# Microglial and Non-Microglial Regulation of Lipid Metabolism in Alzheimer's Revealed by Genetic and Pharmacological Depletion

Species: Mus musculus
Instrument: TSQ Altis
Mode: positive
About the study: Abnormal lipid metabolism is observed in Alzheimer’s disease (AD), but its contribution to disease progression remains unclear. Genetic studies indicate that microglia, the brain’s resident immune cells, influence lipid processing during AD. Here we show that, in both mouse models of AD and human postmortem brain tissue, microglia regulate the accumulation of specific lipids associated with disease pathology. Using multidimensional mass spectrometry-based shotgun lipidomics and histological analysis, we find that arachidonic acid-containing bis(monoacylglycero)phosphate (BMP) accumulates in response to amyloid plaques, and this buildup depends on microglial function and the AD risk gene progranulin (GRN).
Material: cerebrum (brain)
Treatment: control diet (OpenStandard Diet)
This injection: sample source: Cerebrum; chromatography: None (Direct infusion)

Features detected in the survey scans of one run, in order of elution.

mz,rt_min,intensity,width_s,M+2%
610.0,0.10,1.3e5,4,-
505.6,0.10,1.1e5,4,-
494.7,0.11,1.8e5,5,-
612.4,0.12,3.9e5,13,-
575.1,0.14,1.1e6,10,-
577.8,0.14,1.1e6,5,-
497.3,0.16,1.7e5,5,-
793.8,0.17,5.0e4,7,-
520.3,0.19,1.7e5,7,-
719.8,0.20,6.9e4,4,-
666.8,0.22,1.4e5,3,-
513.0,0.23,1.3e5,4,-
